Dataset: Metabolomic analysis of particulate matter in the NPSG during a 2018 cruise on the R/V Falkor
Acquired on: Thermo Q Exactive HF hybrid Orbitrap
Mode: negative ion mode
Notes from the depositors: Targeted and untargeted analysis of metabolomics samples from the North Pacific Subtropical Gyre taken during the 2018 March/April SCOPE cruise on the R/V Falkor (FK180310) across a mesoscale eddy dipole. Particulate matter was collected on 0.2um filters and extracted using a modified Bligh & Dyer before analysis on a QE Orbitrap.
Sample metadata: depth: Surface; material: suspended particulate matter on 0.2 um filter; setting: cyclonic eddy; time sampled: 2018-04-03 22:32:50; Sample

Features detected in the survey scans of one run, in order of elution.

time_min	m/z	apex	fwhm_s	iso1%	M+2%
21.03	171.067	3.8e5	12	-	-
21.03	708.768	3.6e5	11	-	-
21.03	138.066	3.5e5	18	-	-
21.03	116.024	3.4e5	11	-	-
21.03	189.078	3.2e5	11	-	-
21.03	99.019	3.1e5	4	-	-
21.03	172.062	2.9e5	7	-	-
21.03	185.971	2.7e5	30	-	-
21.03	202.073	2.3e5	7	-	-
21.03	114.019	2.1e5	9	-	-
21.03	152.046	2.1e5	11	-	-
21.03	134.972	2.0e5	13	-	-
21.03	781.744	2.0e5	7	-	-
21.03	140.046	1.9e5	4	-	-
21.04	710.116	3.4e5	8	-	-
21.04	717.445	2.9e5	13	-	-
21.04	402.372	2.8e5	38	-	-
21.04	237.932	2.3e5	12	-	-
21.04	61.009	1.6e5	6	-	-
21.06	270.917	2.0e5	18	-	-
21.06	712.101	1.9e5	4	-	-
21.07	61.017	3.3e5	18	-	-
21.07	486.855	2.4e5	4	-	-
21.07	515.852	2.2e5	10	-	-
21.07	61.010	1.9e5	16	-	-
21.09	167.960	4.9e5	75	-	-
21.10	732.428	5.7e5	10	-	-
21.10	622.297	5.4e5	39	-	-
21.10	780.761	4.1e5	10	-	-
21.10	725.430	3.2e5	6	-	-
21.10	781.244	2.3e5	6	-	-
21.10	100.039	1.5e5	7	-	-
21.12	789.740	5.7e5	7	-	-
21.12	110.035	4.4e5	20	-	-
21.12	111.055	4.2e5	14	-	-
21.12	667.285	3.0e5	13	-	-
21.12	137.035	2.7e5	11	-	-
21.12	752.079	2.4e5	5	-	-
21.12	273.926	2.3e5	13	-	-
21.12	75.008	2.0e5	8	-	-
21.12	229.825	1.4e5	11	-	-
21.13	190.943	6.2e5	75	-	-
21.13	661.451	5.9e5	8	-	-
21.13	261.918	3.4e5	10	-	-
21.13	682.124	3.3e5	4	-	-
21.15	124.982	4.2e5	36	-	-
21.15	227.347	3.9e5	26	-	-
21.15	310.935	3.0e5	12	-	-
21.15	648.453	2.9e5	12	-	-
21.15	180.925	2.2e5	5	-	-
21.15	286.891	2.0e5	6	-	-
21.16	569.315	6.1e5	16	-	-
21.16	527.330	6.0e5	8	-	-
21.16	646.791	5.9e5	21	-	-
21.16	821.719	4.2e5	9	-	-
21.16	652.817	2.5e5	45	-	-
21.16	273.954	2.1e5	11	-	-
21.16	416.899	1.8e5	12	-	-
21.18	795.407	4.9e5	17	-	-
21.18	752.757	4.8e5	15	-	-
21.18	146.979	4.0e5	40	-	-
21.18	878.709	3.7e5	29	-	-
21.18	614.301	3.3e5	26	-	-
21.18	803.404	3.2e5	7	73	-
21.18	689.775	3.2e5	19	-	-
21.18	694.808	3.0e5	5	-	-
21.18	462.868	2.8e5	23	-	-
21.18	314.917	2.6e5	11	-	-
21.18	676.444	2.0e5	9	-	-
21.18	525.832	1.5e5	5	-	-
21.19	376.869	2.8e5	20	-	-
21.19	760.426	2.5e5	5	-	-
21.19	727.786	2.1e5	12	-	-
21.19	162.426	1.4e5	7	-	-
21.21	767.750	5.8e5	14	-	-
21.21	897.706	5.7e5	26	-	-
21.21	760.084	5.4e5	7	-	-
21.21	830.727	4.5e5	34	-	-
21.21	593.809	4.5e5	7	-	-
21.21	246.942	4.1e5	34	-	-
21.21	171.960	4.0e5	9	-	-
21.21	473.861	2.5e5	8	-	-
21.21	697.278	2.0e5	14	-	-
21.22	145.978	6.3e5	35	-	-
21.22	716.756	4.0e5	27	-	-
21.22	335.398	3.1e5	34	-	-
21.22	376.907	2.3e5	27	-	-
21.24	527.832	6.0e5	19	-	-
21.24	102.989	3.7e5	14	-	-
21.24	805.738	3.3e5	18	-	-
21.24	841.711	2.8e5	11	-	-
21.24	292.912	2.3e5	9	-	-
21.24	257.930	1.7e5	11	-	-
21.25	409.855	3.4e5	30	-	-
21.25	81.990	3.3e5	20	-	-
21.25	387.879	2.7e5	11	-	-
21.25	641.283	2.6e5	16	-	-
21.25	789.779	2.6e5	12	-	-
21.25	561.321	1.8e5	7	-	-
21.28	710.119	3.8e5	16	-	-
21.30	704.107	5.0e5	24	-	-
21.30	768.084	3.4e5	33	-	-
21.30	157.051	3.4e5	20	-	-
21.30	202.073	1.9e5	11	-	-
21.31	483.867	6.2e5	14	-	-
21.31	803.071	6.2e5	15	-	-
21.31	873.379	6.1e5	30	-	-
21.31	782.075	5.8e5	21	-	-
21.31	845.226	5.5e5	15	-	-
21.31	761.251	5.4e5	40	-	-
21.31	708.268	5.3e5	37	-	-
21.31	838.393	5.2e5	12	-	-
21.31	675.779	3.9e5	19	154	-
21.31	814.731	3.8e5	22	-	-
21.31	765.409	3.5e5	8	-	-
21.31	845.392	3.0e5	5	-	-
21.31	720.768	3.0e5	26	-	-
21.31	747.420	2.2e5	14	-	-
21.31	745.436	2.0e5	5	-	-
21.32	124.001	6.0e5	50	-	-
21.32	139.993	5.2e5	28	-	-
21.32	684.109	4.9e5	8	-	-
21.32	878.210	4.4e5	33	-	-
21.32	704.767	4.1e5	14	-	-
21.32	694.266	3.2e5	9	-	-
21.32	60.957	2.8e5	46	-	-
21.32	747.789	2.7e5	13	-	-
21.32	694.807	2.5e5	4	-	-
21.32	147.067	2.4e5	15	-	-
21.32	93.008	2.3e5	18	-	-
21.32	112.985	1.8e5	5	-	-
21.34	716.789	6.2e5	15	-	-
21.34	574.820	5.7e5	44	-	-
21.34	738.115	3.9e5	8	-	-
21.34	644.298	3.8e5	12	-	-
21.34	288.896	2.8e5	11	-	-
21.34	152.046	2.2e5	10	-	-
21.35	523.820	6.1e5	13	-	-
21.35	739.428	4.7e5	11	-	-
21.35	833.728	4.6e5	15	-	-
21.35	651.783	3.2e5	11	-	-
21.35	782.743	2.8e5	7	-	-
21.35	416.899	2.0e5	6	-	-
21.37	845.726	5.9e5	16	-	-
21.37	790.074	5.0e5	9	-	-
21.37	692.783	3.7e5	27	-	-
21.37	376.371	3.7e5	13	-	-
21.37	822.755	3.4e5	33	-	-
21.37	702.099	3.4e5	27	-	-
21.37	803.404	3.3e5	6	-	-
21.37	830.052	3.2e5	6	-	-
21.37	841.710	3.1e5	12	-	-
21.37	270.943	2.6e5	23	-	-
21.37	283.265	1.8e5	13	-	-
21.37	111.019	1.8e5	18	-	-
21.38	86.024	6.1e5	9	-	-
21.38	825.061	5.3e5	9	-	-
21.38	821.721	5.2e5	9	-	-
21.38	315.402	4.9e5	45	-	-
21.38	534.817	4.5e5	26	-	-
21.38	759.409	4.1e5	31	-	-
21.38	814.233	3.7e5	16	-	-
21.38	162.067	3.5e5	14	-	-
21.38	293.920	2.3e5	10	-	-
21.38	81.014	2.2e5	11	-	-
21.40	66.009	5.6e5	10	-	-
21.40	125.035	3.7e5	11	-	-
21.40	71.982	3.3e5	16	-	-
21.40	137.035	3.0e5	7	-	-
21.40	114.935	2.8e5	12	-	-
21.40	99.019	2.7e5	16	-	-
21.40	119.024	2.4e5	12	-	-
21.41	124.971	4.0e5	38	-	-
21.41	402.373	3.7e5	18	-	-
21.41	652.818	3.1e5	10	-	-
21.41	181.958	2.3e5	10	-	-
21.41	189.078	2.0e5	7	-	-
21.41	87.008	1.9e5	15	-	-
21.43	674.268	4.6e5	26	-	-
21.43	369.386	4.0e5	18	-	-
21.43	682.125	3.9e5	12	-	-
21.43	750.262	3.4e5	11	-	-
21.43	727.251	3.3e5	16	-	-
21.43	349.390	3.2e5	28	-	-
21.43	788.087	2.5e5	8	-	-
21.43	164.046	1.8e5	8	-	-
21.44	356.873	4.5e5	13	-	-
21.44	485.855	4.0e5	45	52	-
21.44	418.841	2.7e5	14	-	-
21.44	243.919	2.2e5	9	-	-
21.46	674.802	4.9e5	25	-	-
21.46	697.108	4.3e5	7	-	-
21.46	641.782	3.2e5	22	-	-
21.46	800.772	2.8e5	24	-	-
21.46	663.276	2.5e5	10	-	-
21.46	310.935	2.5e5	10	-	-
21.46	740.262	2.2e5	4	-	-
21.46	93.033	2.2e5	12	-	-
21.46	781.745	1.8e5	5	-	-
21.47	508.850	5.7e5	7	-	-
21.47	138.941	4.6e5	20	-	-
21.47	376.869	4.4e5	11	-	-
21.47	705.799	4.2e5	31	-	-
21.47	843.383	3.6e5	14	-	-
21.47	668.764	3.1e5	7	-	-
21.47	588.798	2.4e5	4	-	-
21.47	484.833	2.3e5	10	-	-
21.47	255.234	2.1e5	7	-	-
21.47	270.918	1.6e5	6	-	-
21.49	754.754	5.8e5	6	-	-
21.49	724.087	5.6e5	10	-	-
21.49	101.988	4.7e5	38	-	-
21.49	675.279	4.2e5	4	-	-
21.49	593.809	3.8e5	12	-	-
21.49	227.345	3.5e5	4	-	-
21.49	239.930	3.4e5	5	-	-
21.49	273.925	3.2e5	4	-	-
21.49	247.931	2.7e5	11	-	-
21.49	352.868	2.5e5	4	-	-
21.50	737.418	5.2e5	8	-	-
21.50	302.891	4.4e5	4	-	-
21.50	204.970	3.4e5	25	-	-
21.50	246.904	3.0e5	12	-	-
21.50	507.335	3.0e5	10	-	-
21.50	641.284	2.5e5	5	-	-
21.50	376.907	2.4e5	11	-	-
21.54	74.024	4.6e5	7	-	-
21.56	60.987	5.5e4	4	-	-
21.56	61.988	4.3e4	4	-	-
